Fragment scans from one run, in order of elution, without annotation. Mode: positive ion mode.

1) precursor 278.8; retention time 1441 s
259.7(5)
250.7(5)
232.8(5)
204.5(63)
203.5(5)
180.6(21)
166.8(100)
162.9(6)
149.0(58)
112.5(11)

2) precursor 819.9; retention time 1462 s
787.0(100)
774.0(61)
757.0(37)
744.3(14)
508.9(31)
469.1(5)
459.0(17)
427.0(17)
350.3(38)

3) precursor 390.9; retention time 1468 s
278.7(94)
260.5(23)
259.6(3)
180.7(21)
166.8(59)
163.1(24)
149.0(100)
112.7(6)

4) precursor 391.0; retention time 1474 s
278.7(89)
260.5(19)
259.8(7)
180.7(24)
166.8(64)
163.0(27)
149.0(100)
112.6(7)

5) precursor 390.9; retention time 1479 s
278.8(86)
277.9(3)
276.6(2)
260.5(25)
259.4(4)
180.8(25)
166.8(64)
163.6(2)
163.0(21)
149.0(100)
112.6(5)

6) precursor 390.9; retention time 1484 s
278.7(69)
278.0(4)
260.4(27)
259.0(3)
180.8(23)
180.1(4)
166.8(72)
163.1(24)
149.1(100)
112.7(3)

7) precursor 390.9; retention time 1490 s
278.8(84)
260.5(23)
180.7(24)
166.8(57)
163.0(23)
149.0(100)
112.7(2)

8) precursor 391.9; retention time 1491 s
279.7(5)
278.7(71)
260.4(18)
180.7(24)
166.8(53)
166.0(3)
163.1(27)
149.0(100)
112.6(4)

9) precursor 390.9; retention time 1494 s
278.8(100)
277.8(2)
260.6(23)
259.8(7)
180.8(29)
180.2(2)
166.8(68)
163.0(28)
149.0(86)
112.7(6)

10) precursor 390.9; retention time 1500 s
278.8(87)
260.5(18)
259.2(3)
180.8(23)
166.7(60)
163.0(26)
149.0(100)
112.6(5)
112.0(2)

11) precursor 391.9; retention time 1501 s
278.8(92)
278.1(7)
260.5(15)
259.6(2)
180.7(27)
166.8(85)
163.0(34)
149.1(100)
148.5(2)
112.6(5)

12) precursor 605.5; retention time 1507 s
595.0(67)
549.3(78)
513.7(6)
498.3(8)
495.6(6)
493.4(100)
488.1(12)
483.1(6)
434.8(13)
425.6(30)
384.8(19)
381.5(13)
380.8(18)
369.9(22)
328.9(37)
313.5(10)

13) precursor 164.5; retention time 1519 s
164.3(22)
146.4(10)
132.9(33)
107.4(14)
102.8(100)
94.8(5)
91.8(6)
88.7(6)

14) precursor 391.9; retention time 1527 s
278.8(81)
278.0(3)
260.4(19)
259.4(2)
258.6(2)
180.7(25)
166.8(54)
163.1(27)
149.8(2)
149.0(100)

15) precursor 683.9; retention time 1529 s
593.4(3)
460.6(42)
459.9(20)
459.1(5)
444.7(7)
428.9(100)
428.3(5)
404.9(3)
404.2(9)
390.3(6)
389.5(3)
386.5(17)
372.7(66)
372.0(7)
371.1(8)
358.5(49)
357.7(5)
356.8(22)
354.8(15)
342.7(8)
313.9(3)
313.0(2)
298.7(11)
284.8(3)
238.6(6)

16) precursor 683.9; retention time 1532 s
519.7(5)
511.5(6)
489.0(3)
460.6(47)
459.9(27)
458.4(4)
451.3(3)
444.8(4)
428.9(100)
403.7(5)
399.5(4)
389.9(13)
388.9(4)
386.4(30)
376.2(3)
372.6(76)
370.8(5)
358.6(77)
357.7(7)
356.6(11)
354.9(15)
342.2(3)
340.8(3)
312.6(9)
298.7(12)
284.7(4)
269.0(3)
267.2(2)
252.7(4)
241.0(2)
224.7(6)

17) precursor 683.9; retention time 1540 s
592.5(3)
460.4(49)
459.1(2)
428.9(100)
403.9(6)
402.8(2)
390.3(3)
389.7(13)
387.6(2)
386.5(23)
384.7(3)
376.2(2)
372.6(50)
371.0(4)
358.5(55)
357.4(6)
356.5(8)
354.9(9)
342.6(2)
312.7(5)
298.8(4)
294.8(2)
282.6(4)
252.7(4)

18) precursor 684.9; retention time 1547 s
461.5(10)
460.4(60)
446.2(3)
429.9(18)
428.8(100)
404.1(11)
402.9(3)
390.1(10)
387.6(2)
386.5(20)
385.6(5)
373.7(15)
372.6(79)
372.0(10)
370.8(9)
359.5(13)
358.5(59)
356.7(15)
355.8(2)
354.7(10)
342.7(6)
329.5(3)
315.8(2)
298.4(12)
283.1(2)
238.3(2)

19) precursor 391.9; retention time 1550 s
278.7(75)
260.5(19)
180.8(22)
166.8(68)
163.1(39)
149.0(100)
112.5(8)

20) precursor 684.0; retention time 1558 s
684.4(5)
651.7(3)
488.8(2)
460.4(67)
458.8(3)
446.0(2)
445.0(4)
432.7(3)
428.9(100)
404.0(11)
390.0(7)
389.0(2)
388.1(3)
386.7(33)
374.4(3)
372.6(73)
370.8(4)
358.6(67)
356.7(26)
354.8(13)
344.3(2)
340.6(4)
312.6(3)
298.6(13)
296.8(2)
295.1(3)
282.8(6)
281.1(4)
266.9(2)
238.7(3)
237.9(3)

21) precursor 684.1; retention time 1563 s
527.9(2)
523.0(3)
460.3(47)
458.9(4)
449.7(2)
428.8(100)
403.8(3)
402.8(6)
401.6(2)
390.2(12)
386.6(17)
386.0(2)
380.9(2)
373.6(5)
372.6(88)
371.9(7)
371.0(9)
358.5(66)
357.2(4)
356.5(24)
354.8(12)
342.3(5)
314.4(2)
312.5(3)
298.7(10)
281.0(3)
268.8(3)
266.9(2)
256.9(3)
252.7(3)
238.6(4)
224.9(3)

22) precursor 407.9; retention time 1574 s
390.8(19)
389.4(5)
370.9(26)
354.4(21)
307.0(20)
294.8(16)
278.4(100)
277.0(16)
259.9(21)
258.5(42)
166.9(31)
165.0(19)
128.7(25)

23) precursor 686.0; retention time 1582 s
603.6(4)
462.4(9)
461.4(27)
460.5(25)
459.6(5)
458.1(7)
434.8(3)
430.8(30)
429.9(100)
428.9(45)
404.3(4)
391.4(4)
390.6(8)
388.5(4)
387.7(15)
386.6(13)
374.7(10)
373.6(29)
372.7(46)
372.0(8)
370.8(6)
360.6(15)
359.6(18)
358.7(50)
357.9(8)
356.9(19)
356.0(9)
354.9(5)
343.5(5)
300.1(6)
298.8(5)
285.7(4)
284.8(3)
283.9(7)
282.8(3)
252.7(7)

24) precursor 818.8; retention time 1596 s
807.5(96)
736.0(6)
733.9(9)
731.8(100)
711.9(23)
594.6(26)
548.9(9)
506.6(25)
490.7(9)
480.8(43)
407.5(21)
395.6(19)
386.6(12)
384.7(38)

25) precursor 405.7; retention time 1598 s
373.2(20)
292.5(31)
278.8(100)
274.4(22)
150.1(10)
126.9(18)

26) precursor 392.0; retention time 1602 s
279.7(3)
278.7(84)
260.5(24)
259.6(3)
180.8(35)
166.8(60)
163.0(33)
149.1(100)
112.5(5)

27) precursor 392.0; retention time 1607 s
278.8(85)
277.7(2)
260.5(21)
259.4(3)
180.7(25)
166.8(57)
163.1(26)
149.0(100)

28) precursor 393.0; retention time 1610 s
378.1(2)
280.8(10)
279.8(77)
278.8(51)
261.6(18)
260.6(11)
181.7(21)
180.8(33)
168.9(3)
167.8(38)
166.8(69)
164.0(11)
163.0(26)
150.0(66)
149.1(100)
113.7(7)

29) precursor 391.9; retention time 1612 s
279.7(2)
278.7(93)
260.5(21)
180.8(26)
180.2(4)
166.8(80)
163.1(35)
149.0(100)
112.7(5)

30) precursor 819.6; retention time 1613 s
800.4(100)
731.0(23)
699.5(35)
632.5(63)
624.0(80)
593.0(37)
442.2(31)
428.8(39)
319.0(41)

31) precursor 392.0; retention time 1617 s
279.9(2)
278.7(79)
260.7(12)
260.1(5)
180.8(27)
166.8(58)
165.9(3)
163.0(26)
150.1(5)
149.0(100)
112.4(4)

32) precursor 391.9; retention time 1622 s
278.8(75)
260.4(18)
180.7(26)
166.8(64)
166.2(3)
163.0(30)
149.1(100)
112.7(4)

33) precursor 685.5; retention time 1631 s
468.7(2)
461.6(46)
460.7(47)
459.9(11)
458.7(3)
454.9(2)
447.4(4)
429.9(100)
428.9(48)
405.2(17)
400.3(4)
390.0(12)
387.6(11)
386.6(8)
385.9(4)
385.0(3)
379.1(3)
373.7(34)
372.6(81)
370.8(5)
359.7(14)
358.8(36)
357.9(24)
356.8(15)
356.0(13)
354.9(14)
312.7(6)
299.7(6)
298.7(9)
297.0(4)
270.4(5)
267.1(4)
255.0(3)
252.4(3)
240.8(3)
238.4(3)

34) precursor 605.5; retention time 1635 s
605.4(4)
601.4(2)
596.1(12)
595.2(68)
549.3(100)
523.3(5)
514.9(16)
514.1(28)
498.5(6)
493.3(85)
478.2(3)
462.2(14)
460.2(6)
441.7(15)
440.9(76)
439.9(7)
438.9(9)
425.5(19)
409.9(11)
385.4(4)
383.4(9)
377.7(12)
373.6(11)
369.9(9)
369.2(12)
329.6(9)
296.6(8)
263.4(12)

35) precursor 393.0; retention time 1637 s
280.9(8)
279.8(81)
278.7(29)
262.7(2)
261.6(18)
260.9(6)
260.0(8)
200.7(2)
181.8(13)
180.7(26)
168.9(2)
167.8(25)
166.8(41)
164.1(9)
163.0(33)
150.1(50)
149.0(100)
148.3(3)
112.7(3)

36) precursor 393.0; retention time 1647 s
280.8(9)
279.8(72)
278.9(42)
262.7(3)
261.7(10)
260.9(17)
259.8(6)
256.4(2)
181.6(17)
180.7(17)
167.8(27)
166.8(48)
164.0(26)
162.9(24)
151.0(6)
150.0(55)
149.0(100)
112.5(5)

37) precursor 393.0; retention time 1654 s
280.8(5)
279.8(74)
278.8(38)
276.4(3)
262.5(3)
261.5(22)
260.5(9)
181.7(13)
180.7(30)
167.7(33)
166.8(60)
165.5(3)
164.0(19)
163.0(23)
150.9(5)
150.0(48)
149.0(100)
112.9(3)
112.1(3)

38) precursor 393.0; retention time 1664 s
280.8(9)
279.8(56)
278.8(40)
261.5(12)
260.4(15)
258.7(4)
181.7(16)
180.8(31)
167.8(36)
166.8(57)
164.1(12)
163.1(18)
162.4(4)
151.0(6)
150.1(72)
149.0(100)
120.9(3)
113.6(2)
112.2(5)

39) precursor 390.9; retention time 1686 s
278.7(100)
260.5(24)
180.8(21)
180.1(4)
166.8(54)
163.1(24)
149.1(92)
112.7(5)

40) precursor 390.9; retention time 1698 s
278.8(76)
277.8(3)
260.5(18)
259.6(3)
180.8(16)
180.2(3)
166.8(58)
163.0(21)
149.0(100)
112.8(3)

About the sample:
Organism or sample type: Pseudomonas aeruginosa
Mass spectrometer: LCQ Advantage
Sample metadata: strain: PA14; treatment: taurolithocholic acid (TLCA)
Title: Biofilm inhibitor taurolithocholic acid alters colony morphology, specialized metabolism, and virulence of Pseudomonas aeruginosa
Tags: Bile acids, biofilms, taurolithocholic acid
MassIVE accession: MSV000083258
